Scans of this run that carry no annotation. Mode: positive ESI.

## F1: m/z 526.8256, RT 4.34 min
<89.058, 32>; <103.077, 100>; <131.111, 35>; <161.115, 43>; <180.079, 34>; <191.127, 54>; <209.042, 34>; <239.151, 34>; <342.326, 41>; <359.202, 36>; <375.139, 34>; <387.222, 33>; <431.850, 41>; <437.417, 56>; <442.484, 33>; <516.485, 60>; <524.825, 36>; <526.832, 71>

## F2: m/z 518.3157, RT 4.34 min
<103.077, 41>; <104.079, 16>; <117.099, 26>; <143.106, 17>; <147.110, 23>; <191.126, 17>; <195.107, 19>; <224.132, 32>; <256.066, 17>; <315.147, 16>; <330.962, 19>; <404.495, 17>; <498.498, 47>; <498.988, 20>; <507.497, 100>; <509.488, 17>; <516.284, 18>; <516.503, 20>

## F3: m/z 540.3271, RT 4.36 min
<83.050, 33>; <89.063, 34>; <95.007, 41>; <95.085, 31>; <103.074, 94>; <117.092, 57>; <133.089, 100>; <161.119, 57>; <172.090, 32>; <205.126, 33>; <238.045, 40>; <277.149, 42>; <301.992, 36>; <369.374, 38>; <452.016, 50>; <456.354, 42>; <498.987, 34>; <520.018, 36>

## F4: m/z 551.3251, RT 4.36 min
<103.075, 17>; <129.090, 13>; <147.100, 27>; <166.093, 11>; <167.934, 10>; <186.122, 11>; <195.109, 12>; <197.125, 12>; <206.131, 10>; <221.137, 11>; <234.146, 11>; <422.298, 12>; <473.316, 13>; <548.287, 13>; <548.812, 11>; <548.846, 16>; <549.304, 19>; <551.325, 100>

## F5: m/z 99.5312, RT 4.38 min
<81.517, 100>; <90.598, 35>

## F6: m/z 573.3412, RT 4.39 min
<87.046, 18>; <103.076, 45>; <133.086, 34>; <147.104, 26>; <177.116, 38>; <206.033, 23>; <221.137, 24>; <261.191, 20>; <399.883, 19>; <403.790, 20>; <439.489, 21>; <445.496, 22>; <452.941, 19>; <466.875, 21>; <480.765, 19>; <571.382, 21>; <571.808, 20>; <573.335, 100>

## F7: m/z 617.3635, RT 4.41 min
<89.060, 27>; <103.080, 12>; <117.089, 23>; <133.086, 19>; <147.098, 15>; <206.140, 11>; <221.789, 13>; <245.076, 12>; <314.002, 12>; <371.002, 15>; <409.362, 11>; <444.011, 11>; <465.266, 14>; <501.798, 13>; <614.356, 17>; <614.882, 29>; <615.393, 16>; <617.358, 100>

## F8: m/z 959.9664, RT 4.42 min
<192.074, 13>; <205.083, 19>; <209.080, 21>; <217.084, 15>; <221.981, 17>; <233.083, 15>; <265.085, 20>; <387.144, 16>; <430.152, 14>; <585.193, 18>; <682.158, 17>; <684.698, 16>; <712.117, 16>; <830.257, 14>; <850.135, 18>; <851.569, 22>; <872.595, 15>; <959.975, 100>

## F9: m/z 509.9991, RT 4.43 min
<107.050, 26>; <140.020, 26>; <158.116, 32>; <177.090, 31>; <222.150, 29>; <233.907, 25>; <256.963, 29>; <324.915, 27>; <326.959, 29>; <360.962, 27>; <376.828, 34>; <441.121, 31>; <451.492, 27>; <468.836, 28>; <469.315, 26>; <480.487, 31>; <498.498, 39>; <507.502, 100>

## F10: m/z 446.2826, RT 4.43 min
<89.057, 38>; <103.076, 100>; <117.091, 24>; <133.087, 62>; <147.102, 56>; <164.105, 19>; <165.097, 21>; <177.114, 51>; <188.104, 23>; <191.128, 24>; <199.099, 22>; <221.139, 30>; <231.142, 25>; <329.198, 26>; <343.189, 23>; <359.215, 23>; <433.237, 24>; <444.316, 21>

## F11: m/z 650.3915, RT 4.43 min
<89.059, 20>; <103.075, 100>; <133.086, 27>; <137.062, 19>; <177.111, 42>; <182.125, 18>; <195.110, 18>; <219.156, 19>; <221.142, 17>; <260.035, 22>; <279.116, 18>; <291.175, 19>; <459.792, 17>; <485.302, 16>; <543.926, 16>; <604.866, 21>; <647.388, 17>; <648.345, 18>

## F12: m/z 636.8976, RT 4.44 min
<87.039, 40>; <103.075, 100>; <117.102, 42>; <121.092, 32>; <129.073, 38>; <133.088, 46>; <147.095, 33>; <161.116, 57>; <177.114, 55>; <199.125, 42>; <249.165, 34>; <250.898, 36>; <390.065, 34>; <425.201, 34>; <520.783, 51>; <527.114, 34>; <535.482, 36>; <577.881, 34>

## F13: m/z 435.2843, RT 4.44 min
<89.062, 29>; <103.074, 63>; <117.093, 57>; <124.081, 33>; <131.108, 40>; <133.083, 33>; <147.103, 63>; <151.111, 36>; <177.117, 26>; <207.137, 29>; <317.203, 24>; <319.064, 42>; <321.377, 30>; <329.168, 32>; <349.898, 32>; <355.653, 25>; <392.476, 30>; <433.257, 100>

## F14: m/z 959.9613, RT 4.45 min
<103.077, 19>; <197.129, 10>; <226.071, 12>; <274.141, 13>; <362.107, 16>; <431.128, 10>; <438.134, 9>; <445.102, 11>; <452.127, 10>; <705.407, 13>; <728.502, 9>; <822.779, 12>; <825.365, 11>; <956.646, 23>; <956.792, 9>; <957.844, 10>; <957.961, 10>; <959.961, 100>

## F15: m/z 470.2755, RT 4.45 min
<89.058, 16>; <103.075, 35>; <117.089, 11>; <133.084, 21>; <147.102, 36>; <153.058, 8>; <165.084, 9>; <177.113, 10>; <253.151, 11>; <297.193, 13>; <343.695, 8>; <451.262, 8>; <460.909, 10>; <467.267, 23>; <467.767, 13>; <468.173, 8>; <468.299, 10>; <470.273, 100>

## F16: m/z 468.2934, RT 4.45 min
<89.060, 44>; <103.078, 100>; <117.092, 36>; <133.085, 32>; <147.101, 72>; <151.110, 19>; <152.058, 20>; <155.097, 26>; <161.115, 58>; <175.096, 20>; <177.111, 49>; <191.126, 34>; <199.119, 19>; <205.144, 22>; <282.171, 21>; <323.211, 22>; <428.882, 19>; <433.245, 22>

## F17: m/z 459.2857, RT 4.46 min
<103.075, 100>; <117.090, 57>; <118.080, 26>; <133.086, 30>; <147.104, 88>; <148.105, 23>; <162.109, 27>; <168.105, 26>; <169.117, 31>; <177.113, 58>; <259.165, 23>; <283.179, 25>; <297.187, 23>; <305.170, 30>; <333.192, 29>; <350.866, 23>; <381.205, 29>; <457.220, 23>

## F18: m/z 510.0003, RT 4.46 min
<103.075, 100>; <131.104, 21>; <133.079, 37>; <147.100, 57>; <227.058, 21>; <233.069, 44>; <246.155, 25>; <261.109, 26>; <291.174, 24>; <297.170, 22>; <323.179, 26>; <358.781, 21>; <367.247, 21>; <367.325, 21>; <498.497, 28>; <507.962, 29>; <508.002, 27>; <508.497, 28>

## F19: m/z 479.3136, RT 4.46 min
<89.059, 22>; <103.075, 100>; <133.086, 34>; <147.104, 72>; <159.077, 13>; <161.117, 29>; <173.103, 13>; <177.112, 24>; <177.168, 12>; <184.120, 21>; <191.124, 15>; <240.152, 13>; <341.164, 13>; <353.690, 13>; <420.705, 12>; <445.248, 13>; <462.164, 13>; <476.275, 21>

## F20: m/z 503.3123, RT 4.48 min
<87.046, 13>; <89.062, 17>; <103.076, 100>; <117.092, 70>; <133.086, 49>; <147.101, 36>; <161.120, 22>; <175.993, 13>; <177.107, 15>; <221.139, 33>; <226.168, 12>; <297.680, 12>; <359.887, 18>; <396.235, 16>; <399.359, 12>; <444.482, 12>; <455.788, 12>; <501.322, 22>

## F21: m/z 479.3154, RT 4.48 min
<99.045, 22>; <117.090, 100>; <118.074, 17>; <131.105, 34>; <133.086, 93>; <140.093, 17>; <184.117, 20>; <199.097, 21>; <239.152, 37>; <267.084, 24>; <313.662, 26>; <344.813, 26>; <361.267, 19>; <386.854, 19>; <398.871, 20>; <437.001, 25>; <444.944, 18>; <477.286, 33>

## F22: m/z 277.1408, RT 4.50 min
<95.084, 20>; <144.989, 12>; <173.056, 14>; <183.031, 6>; <201.051, 18>; <212.878, 19>; <215.111, 22>; <216.912, 18>; <219.062, 20>; <241.128, 20>; <241.176, 20>; <248.934, 20>; <258.938, 17>; <259.188, 16>; <275.143, 27>; <277.138, 100>

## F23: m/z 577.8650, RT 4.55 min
<103.075, 100>; <117.091, 48>; <137.093, 19>; <147.098, 64>; <162.119, 20>; <177.112, 20>; <245.137, 23>; <249.050, 21>; <360.207, 26>; <377.205, 23>; <433.262, 25>; <448.818, 22>; <510.937, 29>; <514.051, 19>; <551.299, 37>; <575.334, 20>; <575.403, 41>; <576.322, 34>

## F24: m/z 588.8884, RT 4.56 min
<89.063, 21>; <101.058, 19>; <103.077, 78>; <117.091, 64>; <133.087, 65>; <147.100, 100>; <167.098, 26>; <187.006, 22>; <209.143, 25>; <354.207, 20>; <367.231, 19>; <399.258, 19>; <445.851, 24>; <475.282, 19>; <528.086, 21>; <555.333, 36>; <586.308, 21>; <587.358, 29>

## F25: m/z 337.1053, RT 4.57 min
<114.958, 14>; <123.078, 13>; <125.093, 5>; <175.107, 11>; <193.939, 7>; <214.988, 10>; <223.099, 11>; <239.240, 22>; <243.053, 11>; <263.893, 21>; <280.082, 6>; <289.174, 16>; <337.108, 100>

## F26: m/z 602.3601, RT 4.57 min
<87.040, 17>; <103.075, 46>; <133.087, 49>; <147.106, 16>; <161.115, 13>; <161.131, 14>; <171.099, 13>; <177.109, 16>; <339.347, 18>; <423.230, 16>; <442.208, 16>; <451.258, 24>; <465.829, 15>; <599.339, 22>; <599.836, 13>; <599.889, 24>; <600.396, 21>; <602.353, 100>

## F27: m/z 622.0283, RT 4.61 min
<87.045, 9>; <115.076, 9>; <213.913, 10>; <217.158, 9>; <243.937, 9>; <274.931, 10>; <289.004, 9>; <290.924, 9>; <307.941, 9>; <309.959, 12>; <438.705, 9>; <477.993, 11>; <489.991, 9>; <508.839, 12>; <613.203, 9>; <619.426, 11>; <619.808, 9>; <622.028, 100>

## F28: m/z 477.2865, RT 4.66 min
<89.057, 9>; <103.076, 23>; <115.085, 6>; <117.090, 30>; <143.104, 6>; <147.100, 6>; <148.101, 6>; <161.119, 6>; <177.109, 6>; <191.127, 11>; <209.141, 5>; <248.090, 6>; <267.229, 6>; <277.098, 6>; <418.898, 6>; <474.784, 12>; <475.304, 5>; <477.283, 100>

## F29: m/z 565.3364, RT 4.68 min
<89.061, 8>; <103.075, 10>; <117.091, 8>; <129.088, 3>; <133.089, 8>; <147.102, 17>; <161.124, 3>; <175.137, 3>; <177.058, 4>; <191.130, 4>; <359.211, 5>; <384.135, 3>; <432.989, 3>; <562.326, 4>; <562.860, 15>; <562.989, 3>; <563.335, 15>; <565.336, 100>

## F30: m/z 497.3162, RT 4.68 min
<103.076, 100>; <117.091, 65>; <132.107, 16>; <133.086, 57>; <147.098, 48>; <151.096, 15>; <161.110, 18>; <172.116, 16>; <173.095, 19>; <177.117, 31>; <191.131, 16>; <202.121, 34>; <235.038, 16>; <275.163, 19>; <333.182, 16>; <345.185, 15>; <364.887, 17>; <454.796, 15>

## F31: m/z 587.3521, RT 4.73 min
<103.075, 27>; <117.091, 15>; <133.084, 14>; <147.104, 6>; <161.124, 8>; <177.109, 5>; <189.042, 7>; <191.128, 11>; <282.857, 4>; <291.195, 4>; <363.236, 4>; <445.922, 5>; <568.786, 4>; <584.077, 5>; <584.355, 12>; <584.868, 18>; <585.391, 10>; <587.349, 100>

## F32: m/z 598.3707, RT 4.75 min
<103.075, 36>; <117.090, 100>; <133.089, 56>; <177.119, 33>; <193.088, 31>; <219.123, 30>; <253.158, 30>; <262.880, 34>; <275.164, 30>; <287.027, 40>; <290.174, 33>; <331.157, 31>; <382.314, 42>; <391.224, 33>; <487.815, 31>; <546.989, 30>; <581.767, 35>; <595.311, 35>

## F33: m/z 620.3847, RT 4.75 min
<75.070, 30>; <101.065, 33>; <103.075, 100>; <117.088, 80>; <118.113, 32>; <161.118, 42>; <175.137, 33>; <177.115, 55>; <209.129, 32>; <239.145, 31>; <247.992, 36>; <325.191, 43>; <354.321, 32>; <390.374, 32>; <455.985, 48>; <472.793, 30>; <484.740, 31>; <601.371, 58>

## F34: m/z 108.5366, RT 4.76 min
<89.504, 37>; <90.524, 95>; <96.012, 44>; <99.011, 5>; <99.531, 100>

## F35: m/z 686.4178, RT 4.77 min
<81.070, 33>; <89.059, 47>; <103.076, 87>; <117.092, 98>; <131.110, 37>; <133.085, 100>; <136.088, 43>; <145.032, 29>; <161.115, 42>; <223.151, 35>; <273.879, 34>; <301.165, 37>; <340.233, 31>; <370.246, 38>; <385.194, 30>; <388.887, 30>; <582.274, 37>; <598.918, 30>

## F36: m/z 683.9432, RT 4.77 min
<89.056, 37>; <103.077, 70>; <131.108, 40>; <133.084, 75>; <161.117, 65>; <162.104, 37>; <177.117, 34>; <191.127, 100>; <220.145, 41>; <261.157, 34>; <297.180, 32>; <457.930, 34>; <465.130, 39>; <502.785, 33>; <562.141, 48>; <595.323, 36>; <607.752, 37>; <681.415, 38>

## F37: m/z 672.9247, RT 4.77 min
<89.068, 25>; <103.074, 100>; <117.092, 49>; <133.084, 79>; <147.103, 38>; <160.991, 23>; <171.101, 24>; <177.105, 22>; <222.138, 30>; <246.146, 23>; <416.231, 36>; <422.463, 51>; <442.854, 30>; <483.853, 26>; <498.732, 27>; <529.297, 44>; <595.251, 26>; <671.323, 29>

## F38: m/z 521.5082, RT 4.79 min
<133.088, 100>; <155.099, 35>; <177.110, 41>; <202.107, 36>; <205.140, 29>; <212.040, 29>; <239.965, 27>; <254.874, 29>; <371.224, 28>; <391.239, 31>; <395.481, 47>; <415.338, 39>; <442.480, 31>; <491.913, 32>; <498.488, 45>; <501.279, 30>; <507.503, 80>; <519.330, 80>

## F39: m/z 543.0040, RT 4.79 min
<89.067, 40>; <101.062, 32>; <103.072, 100>; <140.082, 31>; <166.089, 34>; <177.120, 73>; <191.127, 42>; <235.158, 33>; <247.932, 47>; <249.810, 51>; <253.147, 38>; <261.233, 33>; <335.362, 34>; <351.363, 33>; <437.837, 35>; <458.012, 33>; <507.500, 31>; <522.295, 32>

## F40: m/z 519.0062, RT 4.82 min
<103.074, 19>; <117.092, 25>; <133.087, 35>; <147.104, 17>; <161.119, 22>; <165.081, 20>; <177.110, 24>; <195.126, 19>; <232.127, 18>; <238.955, 18>; <303.118, 18>; <399.357, 19>; <491.285, 19>; <498.497, 100>; <507.495, 71>; <507.996, 37>; <517.314, 21>; <519.003, 18>

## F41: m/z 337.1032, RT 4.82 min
<160.982, 18>; <197.031, 23>; <209.115, 9>; <242.911, 21>; <255.107, 10>; <263.073, 19>; <291.860, 19>; <294.146, 13>; <317.297, 29>; <319.070, 8>; <335.214, 11>; <335.247, 13>; <335.320, 18>; <337.104, 100>

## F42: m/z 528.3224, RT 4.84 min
<89.060, 7>; <103.076, 20>; <117.089, 25>; <133.086, 9>; <161.118, 7>; <177.113, 10>; <209.132, 8>; <253.150, 8>; <268.922, 6>; <294.242, 6>; <419.357, 7>; <507.502, 8>; <508.014, 7>; <519.324, 8>; <525.313, 18>; <525.841, 8>; <526.318, 12>; <528.320, 100>

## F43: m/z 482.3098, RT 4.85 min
<87.083, 24>; <103.077, 100>; <117.092, 98>; <118.095, 31>; <133.085, 36>; <147.103, 54>; <161.115, 45>; <172.107, 23>; <177.115, 43>; <180.103, 24>; <191.131, 56>; <235.148, 28>; <249.121, 25>; <294.237, 24>; <306.962, 25>; <388.845, 24>; <402.989, 29>; <464.895, 23>

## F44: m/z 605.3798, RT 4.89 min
<89.059, 24>; <103.075, 100>; <117.091, 60>; <131.106, 21>; <133.086, 60>; <147.102, 31>; <161.118, 42>; <175.135, 15>; <177.111, 41>; <191.126, 37>; <238.150, 14>; <253.159, 18>; <267.176, 20>; <337.220, 18>; <355.230, 14>; <536.307, 14>; <553.306, 16>; <603.321, 15>

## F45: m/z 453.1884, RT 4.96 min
<118.080, 100>; <123.048, 68>; <133.084, 56>; <177.114, 69>; <209.161, 75>; <211.954, 84>; <255.131, 72>; <263.105, 56>; <264.848, 68>; <293.129, 63>; <315.816, 81>; <349.182, 74>; <360.867, 59>; <385.022, 53>; <404.834, 73>; <439.501, 59>; <450.318, 67>; <451.273, 88>

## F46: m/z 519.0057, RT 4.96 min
<133.086, 30>; <147.102, 24>; <148.103, 22>; <179.103, 19>; <189.125, 19>; <195.110, 36>; <207.055, 22>; <253.150, 23>; <303.098, 26>; <330.188, 25>; <386.477, 21>; <404.485, 54>; <454.966, 30>; <498.483, 51>; <507.496, 100>; <508.000, 26>; <517.005, 20>; <517.312, 27>

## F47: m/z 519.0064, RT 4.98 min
<85.103, 26>; <89.057, 36>; <153.024, 27>; <175.986, 22>; <207.135, 28>; <246.151, 34>; <272.137, 30>; <272.183, 29>; <374.251, 33>; <381.947, 22>; <404.491, 22>; <414.697, 22>; <425.859, 34>; <437.226, 38>; <453.975, 26>; <498.490, 58>; <507.495, 100>; <517.314, 30>

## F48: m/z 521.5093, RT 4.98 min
<117.090, 51>; <150.139, 23>; <198.042, 25>; <211.116, 28>; <235.150, 28>; <337.386, 24>; <376.189, 27>; <436.348, 23>; <451.488, 28>; <480.470, 23>; <493.732, 26>; <498.498, 85>; <501.944, 28>; <507.501, 100>; <508.002, 25>; <508.497, 23>; <519.263, 44>; <519.334, 30>

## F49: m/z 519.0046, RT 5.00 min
<89.061, 28>; <217.146, 16>; <225.121, 17>; <323.307, 18>; <338.224, 16>; <385.275, 17>; <411.008, 16>; <433.832, 17>; <470.822, 16>; <490.317, 19>; <498.483, 19>; <498.987, 15>; <501.284, 19>; <502.062, 20>; <507.499, 100>; <507.981, 20>; <508.011, 44>; <517.307, 20>

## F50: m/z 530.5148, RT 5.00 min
<117.090, 46>; <149.095, 33>; <205.141, 38>; <221.131, 35>; <297.931, 40>; <306.694, 39>; <330.851, 56>; <391.788, 38>; <420.306, 36>; <427.087, 48>; <473.201, 33>; <481.813, 38>; <498.486, 47>; <507.493, 42>; <507.992, 100>; <510.002, 53>; <514.534, 42>; <519.511, 44>

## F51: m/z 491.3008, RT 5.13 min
<90.086, 6>; <117.091, 9>; <177.116, 13>; <180.110, 7>; <191.125, 7>; <193.195, 9>; <209.145, 8>; <217.124, 8>; <224.107, 7>; <235.079, 6>; <317.070, 8>; <321.673, 6>; <323.214, 6>; <359.880, 7>; <488.296, 10>; <488.789, 22>; <489.317, 18>; <491.301, 100>

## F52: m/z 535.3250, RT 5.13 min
<103.076, 24>; <117.090, 33>; <131.114, 7>; <133.085, 14>; <205.141, 7>; <214.115, 10>; <254.076, 7>; <316.028, 9>; <350.197, 7>; <409.416, 7>; <437.389, 8>; <479.298, 11>; <514.846, 9>; <532.318, 16>; <532.867, 12>; <533.320, 7>; <533.377, 8>; <535.326, 100>

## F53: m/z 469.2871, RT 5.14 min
<87.082, 18>; <109.096, 10>; <117.092, 11>; <119.073, 8>; <147.101, 15>; <175.140, 9>; <177.113, 16>; <195.080, 9>; <222.109, 11>; <235.173, 11>; <391.238, 15>; <405.168, 9>; <428.860, 9>; <441.373, 12>; <466.280, 12>; <466.773, 9>; <467.267, 9>; <469.282, 100>

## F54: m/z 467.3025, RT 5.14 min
<103.077, 77>; <117.092, 95>; <131.109, 40>; <147.104, 48>; <161.113, 100>; <165.108, 23>; <169.113, 31>; <177.111, 33>; <194.122, 26>; <202.121, 28>; <247.150, 32>; <368.892, 36>; <375.882, 23>; <391.846, 29>; <425.854, 26>; <450.837, 28>; <464.887, 43>; <465.271, 29>

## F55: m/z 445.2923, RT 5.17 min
<89.058, 67>; <103.077, 96>; <117.092, 100>; <119.001, 33>; <133.090, 38>; <139.127, 51>; <147.124, 44>; <209.115, 45>; <230.927, 38>; <245.068, 52>; <259.907, 38>; <291.110, 41>; <305.829, 35>; <307.097, 45>; <323.326, 48>; <358.154, 34>; <383.814, 57>; <406.853, 46>

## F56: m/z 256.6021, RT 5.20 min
<98.979, 13>; <107.084, 19>; <116.981, 19>; <135.081, 27>; <137.092, 20>; <156.041, 21>; <160.042, 21>; <166.999, 31>; <169.056, 20>; <203.175, 17>; <221.064, 21>; <227.091, 26>; <228.068, 19>; <236.087, 100>; <236.953, 19>; <245.096, 85>; <245.759, 20>; <247.088, 27>

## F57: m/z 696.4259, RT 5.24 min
<103.078, 13>; <104.080, 4>; <117.093, 8>; <118.095, 3>; <133.086, 5>; <147.099, 7>; <161.119, 3>; <175.134, 3>; <177.111, 7>; <191.129, 4>; <293.210, 3>; <311.212, 4>; <323.206, 3>; <365.239, 3>; <548.335, 3>; <693.948, 23>; <694.449, 19>; <696.425, 100>

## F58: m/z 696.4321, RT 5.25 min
<103.077, 6>; <117.091, 10>; <133.089, 5>; <147.104, 5>; <161.117, 5>; <177.115, 6>; <191.126, 5>; <219.158, 3>; <221.131, 3>; <263.151, 3>; <279.182, 4>; <327.204, 3>; <505.287, 3>; <511.316, 3>; <552.520, 3>; <693.949, 14>; <694.459, 8>; <696.425, 100>

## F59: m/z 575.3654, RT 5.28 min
<89.056, 18>; <103.075, 100>; <117.091, 79>; <118.093, 22>; <129.091, 25>; <131.108, 48>; <133.085, 47>; <147.102, 66>; <148.107, 36>; <161.114, 30>; <173.117, 24>; <175.137, 33>; <177.111, 55>; <191.128, 25>; <203.130, 19>; <253.161, 22>; <356.233, 18>; <573.821, 32>

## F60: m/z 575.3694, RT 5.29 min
<87.080, 19>; <103.075, 61>; <117.072, 16>; <117.091, 100>; <131.106, 11>; <133.085, 35>; <147.100, 63>; <161.115, 21>; <175.140, 20>; <177.115, 22>; <191.126, 23>; <212.140, 11>; <223.138, 12>; <236.161, 10>; <267.197, 13>; <333.847, 12>; <549.339, 12>; <573.323, 29>

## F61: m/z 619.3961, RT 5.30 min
<89.061, 22>; <101.059, 13>; <103.075, 100>; <108.056, 12>; <117.091, 71>; <131.106, 28>; <133.085, 36>; <147.076, 12>; <147.100, 19>; <177.109, 36>; <223.152, 13>; <224.129, 14>; <389.219, 14>; <481.276, 14>; <531.950, 13>; <552.982, 12>; <617.338, 17>; <617.860, 23>

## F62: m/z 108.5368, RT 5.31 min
<78.999, 10>; <88.020, 100>; <89.959, 59>; <100.944, 48>

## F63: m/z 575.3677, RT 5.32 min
<89.063, 28>; <103.074, 100>; <117.092, 51>; <131.107, 22>; <133.086, 20>; <147.103, 27>; <161.114, 36>; <191.127, 64>; <194.132, 24>; <197.961, 22>; <224.135, 42>; <327.204, 24>; <355.434, 21>; <421.264, 19>; <451.253, 22>; <477.859, 22>; <573.333, 22>; <573.811, 28>

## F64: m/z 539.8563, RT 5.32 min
<89.058, 53>; <101.057, 56>; <103.077, 100>; <117.092, 74>; <118.095, 41>; <131.105, 62>; <133.087, 82>; <147.099, 59>; <161.116, 63>; <175.134, 50>; <177.112, 59>; <191.131, 64>; <205.146, 48>; <209.134, 60>; <233.141, 42>; <267.175, 67>; <271.151, 53>; <435.259, 42>

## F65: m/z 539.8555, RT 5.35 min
<89.059, 45>; <103.074, 100>; <117.089, 50>; <131.110, 22>; <133.086, 73>; <147.102, 44>; <161.119, 50>; <165.106, 24>; <175.097, 32>; <177.114, 27>; <178.113, 23>; <191.129, 32>; <226.109, 24>; <235.160, 25>; <253.157, 24>; <311.198, 24>; <367.232, 22>; <539.862, 39>

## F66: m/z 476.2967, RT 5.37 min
<87.042, 10>; <103.076, 15>; <117.092, 10>; <131.105, 10>; <133.085, 11>; <161.120, 11>; <177.113, 16>; <187.114, 9>; <189.106, 9>; <209.065, 11>; <230.154, 9>; <233.120, 11>; <252.168, 12>; <254.142, 10>; <297.193, 9>; <329.192, 13>; <379.234, 9>; <476.295, 100>

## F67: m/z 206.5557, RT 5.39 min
<105.033, 100>; <107.037, 17>; <107.092, 8>; <107.108, 7>; <160.988, 8>; <165.088, 13>; <179.011, 24>; <188.969, 14>; <195.056, 23>; <197.008, 13>; <198.018, 12>; <204.056, 28>

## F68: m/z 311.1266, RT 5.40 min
<105.034, 12>; <142.939, 12>; <179.035, 13>; <210.875, 8>; <268.263, 41>; <269.874, 11>; <273.195, 8>; <293.241, 7>; <309.203, 10>; <311.127, 100>

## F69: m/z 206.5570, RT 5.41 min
<105.032, 100>; <106.038, 27>; <133.053, 30>; <143.999, 24>; <160.992, 18>; <177.037, 20>; <179.000, 31>; <188.984, 19>; <195.050, 15>; <197.010, 44>; <198.023, 20>

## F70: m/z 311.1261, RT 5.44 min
<99.078, 9>; <138.095, 12>; <142.943, 11>; <142.965, 6>; <143.109, 5>; <144.932, 6>; <169.059, 7>; <213.034, 9>; <256.177, 6>; <268.266, 13>; <273.932, 8>; <276.206, 5>; <291.201, 8>; <293.128, 6>; <293.211, 9>; <309.123, 8>; <309.205, 13>; <311.129, 100>

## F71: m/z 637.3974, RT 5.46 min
<89.058, 4>; <103.074, 10>; <117.091, 6>; <131.105, 4>; <133.084, 7>; <147.100, 6>; <148.105, 4>; <161.118, 5>; <168.112, 4>; <247.087, 3>; <299.718, 4>; <428.330, 3>; <429.273, 3>; <493.306, 3>; <634.384, 4>; <634.908, 11>; <635.418, 10>; <637.392, 100>

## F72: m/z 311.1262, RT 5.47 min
<142.944, 9>; <169.065, 11>; <181.022, 16>; <184.066, 21>; <197.061, 15>; <209.098, 17>; <213.089, 12>; <223.068, 12>; <233.072, 11>; <242.861, 15>; <249.229, 12>; <268.257, 6>; <288.971, 11>; <293.153, 11>; <293.210, 16>; <308.919, 15>; <309.025, 15>; <311.126, 100>

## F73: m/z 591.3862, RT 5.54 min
<89.058, 37>; <103.077, 100>; <117.091, 49>; <131.106, 43>; <133.088, 49>; <147.101, 97>; <173.095, 33>; <175.133, 41>; <177.104, 30>; <191.127, 73>; <205.142, 31>; <309.096, 36>; <325.228, 31>; <413.465, 37>; <470.301, 32>; <486.302, 31>; <558.309, 30>; <589.385, 30>

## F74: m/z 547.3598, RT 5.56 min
<87.045, 32>; <103.078, 84>; <117.091, 100>; <133.086, 43>; <147.104, 21>; <161.117, 28>; <177.109, 36>; <205.139, 23>; <231.136, 17>; <236.161, 17>; <325.000, 20>; <333.186, 28>; <341.965, 17>; <350.350, 19>; <387.235, 17>; <431.267, 18>; <527.014, 18>; <545.834, 21>

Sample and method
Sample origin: Homo sapiens
Mass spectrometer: maXis
Study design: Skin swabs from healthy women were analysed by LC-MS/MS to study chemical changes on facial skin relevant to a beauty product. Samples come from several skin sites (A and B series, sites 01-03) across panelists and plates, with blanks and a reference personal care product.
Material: facial skin swab
Clinical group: healthy
Extract: ethanol-water 1:1
Method: C18 reverse phase, ESI positive, maXis
Study: Shiseido skin samples
MassIVE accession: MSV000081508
